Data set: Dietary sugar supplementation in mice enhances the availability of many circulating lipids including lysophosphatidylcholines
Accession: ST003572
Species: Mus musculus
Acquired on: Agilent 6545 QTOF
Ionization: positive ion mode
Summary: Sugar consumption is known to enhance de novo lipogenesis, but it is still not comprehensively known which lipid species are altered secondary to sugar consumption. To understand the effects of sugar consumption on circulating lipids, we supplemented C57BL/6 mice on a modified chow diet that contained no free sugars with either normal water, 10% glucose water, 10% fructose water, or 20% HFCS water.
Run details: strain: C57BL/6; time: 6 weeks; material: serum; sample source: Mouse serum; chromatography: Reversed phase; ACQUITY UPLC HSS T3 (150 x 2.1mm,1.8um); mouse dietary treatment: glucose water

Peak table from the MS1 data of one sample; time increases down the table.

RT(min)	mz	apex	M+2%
23.38	1202.3	7.1e2	-
23.38	903.8	3.0e2	-
23.38	573.5	2.5e2	-
23.39	867.7	4.9e2	-
23.39	1044.9	4.5e2	-
23.39	1229.3	3.8e2	-
23.40	1230.3	5.4e2	-
23.40	880.7	4.4e2	-
23.41	283.3	8.0e2	-
23.41	1232.3	4.7e2	-
23.41	601.5	2.9e2	-
23.42	893.7	9.8e2	-
23.42	928.8	9.6e2	-
23.42	962.7	7.2e2	-
23.42	936.7	5.1e2	-
23.43	704.5	5.1e2	-
23.43	935.7	4.5e2	-
23.44	914.8	3.6e2	-
23.45	672.4	3.7e2	-
23.45	782.7	3.5e2	-
23.45	988.7	3.2e2	-
23.46	283.3	6.6e2	-
23.46	884.8	5.6e2	-
23.47	943.7	9.1e2	-
23.47	714.6	3.6e2	-
23.47	985.7	3.4e2	-
23.48	910.8	1.7e3	23
23.48	978.9	7.7e2	-
23.48	1013.7	4.5e2	-
23.48	964.8	3.9e2	-
23.48	937.8	6.1e2	-
23.48	429.4	6.1e2	-
23.48	878.8	4.1e2	-
23.48	1035.9	3.2e2	-
23.49	963.8	3.2e2	-
23.50	577.5	3.4e2	-
23.51	936.8	7.7e2	-
23.51	808.7	6.4e2	-
23.51	1012.7	6.0e2	-
23.51	754.7	3.1e2	-
23.52	1011.7	3.0e2	-
23.53	1126.0	3.7e2	-
23.54	834.8	1.4e3	-
23.55	528.6	5.4e2	-
23.56	283.3	9.0e2	-
23.56	905.8	4.7e2	-
23.57	865.7	5.5e2	-
23.57	284.3	4.0e2	-
23.58	515.4	5.6e2	-
23.58	908.6	2.6e2	-
23.58	1276.4	6.8e2	-
23.58	891.7	4.5e2	-
23.58	1045.9	2.7e2	-
23.59	283.3	9.0e2	-
23.59	1303.4	4.6e2	-
23.60	886.8	1.6e3	27
23.61	997.8	5.8e2	-
23.61	1000.8	3.5e2	-
23.62	919.7	8.1e2	-
23.62	988.7	5.6e2	-
23.62	936.8	5.3e2	-
23.62	1014.7	4.3e2	-
23.62	972.8	3.0e2	-
23.63	945.7	9.2e2	-
23.63	987.7	4.4e2	-
23.63	939.8	3.7e2	-
23.63	955.9	3.4e2	-
23.63	980.8	6.6e2	-
23.63	912.8	4.1e2	-
23.64	686.6	4.8e2	-
23.65	796.7	1.3e3	-
23.66	827.7	1.2e3	-
23.66	866.8	5.7e2	-
23.66	1159.0	4.0e2	-
23.66	911.7	3.1e2	-
23.66	734.6	3.1e2	-
23.67	1157.0	1.2e3	-
23.67	938.7	6.4e2	-
23.67	889.8	5.4e2	-
23.67	870.7	5.4e2	-
23.67	687.6	4.0e2	-
23.68	1055.9	8.2e2	-
23.68	869.7	5.9e2	-
23.68	367.3	5.3e2	-
23.69	283.3	7.8e2	-
23.69	890.8	4.9e2	-
23.69	672.4	3.5e2	-
23.70	549.5	9.0e2	-
23.70	748.5	3.9e2	-
23.71	905.8	8.1e2	-
23.72	973.9	1.5e3	-
23.72	577.5	1.4e3	-
23.72	502.4	4.3e2	-
23.72	482.4	3.4e2	-
23.72	1046.9	3.2e2	-
23.72	916.8	1.1e3	-
23.72	915.8	1.0e3	-
23.72	551.5	3.5e2	-
23.74	603.5	8.8e2	-
23.74	1098.9	3.6e2	-
23.75	956.9	1.2e3	-
23.75	857.8	3.4e2	-
23.76	895.7	1.3e3	26
23.76	947.7	6.7e2	-
23.76	1351.4	5.7e2	-
23.76	700.5	2.8e2	-
23.77	941.8	4.0e2	-
23.77	1377.4	3.1e2	-
23.77	956.9	1.1e3	-
23.77	912.8	9.6e2	-
23.77	937.8	5.6e2	-
23.78	921.7	8.8e2	-
23.78	836.8	7.6e2	-
23.78	964.7	6.3e2	-
23.78	991.7	3.6e2	-
23.80	938.8	3.4e2	-
23.81	502.4	4.8e2	-
23.81	880.8	4.2e2	-
23.82	836.8	1.3e3	-
23.82	978.8	6.3e2	-
23.82	864.7	6.0e2	-
23.82	810.7	5.9e2	-
23.82	811.8	5.3e2	-
23.82	990.7	4.9e2	-
23.82	957.9	4.3e2	-
23.82	1034.9	8.5e2	-
23.83	283.3	9.7e2	-
23.83	515.4	6.5e2	-
23.84	841.7	3.9e2	-
23.86	933.9	1.6e3	-
23.86	867.7	1.0e3	-
23.86	906.9	1.0e3	-
23.86	501.4	7.0e2	-
23.86	893.7	6.7e2	-
23.86	936.6	3.5e2	-
23.87	381.4	8.2e2	-
23.87	662.6	4.6e2	-
23.88	283.3	1.1e3	-
23.88	893.8	9.5e2	-
23.88	487.4	5.3e2	-
23.88	478.4	2.7e2	-
23.90	1453.4	2.8e2	-
23.91	1426.4	5.7e2	-
23.91	1425.4	3.5e2	-
23.92	1022.9	1.2e3	-
23.92	1036.9	5.0e2	-
23.92	482.4	3.5e2	-
23.92	438.4	2.4e2	-
23.92	914.8	9.7e2	-
23.92	979.9	4.5e2	-
23.92	792.6	4.1e2	-
23.93	709.5	9.5e2	-
23.93	283.3	8.8e2	-
23.93	1364.1	5.7e2	-
23.93	284.3	3.9e2	-
23.93	225.2	3.3e2	-
23.93	678.5	2.7e2	-
23.95	303.2	6.0e2	-
23.95	923.8	5.4e2	-
23.96	1013.9	3.5e2	-
23.97	949.8	5.0e2	-
23.97	939.7	4.4e2	-
23.97	897.7	1.2e3	-
23.97	909.9	6.5e2	-
23.98	919.8	6.2e2	-
23.99	859.8	3.5e2	-
24.01	918.8	1.3e3	-
24.01	917.8	1.1e3	-
24.01	551.5	6.8e2	-
24.01	896.9	5.6e2	-
24.03	943.8	5.5e2	-
24.04	193.2	1.6e3	-
24.04	255.2	4.8e2	-
24.04	231.2	4.4e2	-
24.04	1498.4	3.7e2	-
24.05	261.3	1.1e3	-
24.05	245.2	7.8e2	-
24.05	1065.9	4.6e2	-
24.05	288.3	4.4e2	-
24.05	191.2	3.9e2	-
24.05	173.1	3.8e2	-
24.06	273.3	1.5e3	-
24.06	235.2	7.5e2	-
24.06	299.3	5.4e2	-
24.06	1066.9	5.1e2	-
24.06	756.7	4.2e2	-
24.06	205.2	1.2e3	-
24.06	313.3	8.0e2	-
24.06	271.2	4.4e2	-
24.06	864.6	3.9e2	-
24.07	165.2	1.3e3	-
24.07	151.1	1.1e3	-
24.07	329.2	1.1e3	-
24.07	221.2	1.0e3	-
24.07	784.7	8.4e2	-
24.07	241.2	3.7e2	-
24.08	1416.2	4.5e2	-
24.08	274.3	3.7e2	-
24.08	234.2	3.7e2	-
24.09	487.4	4.7e2	-
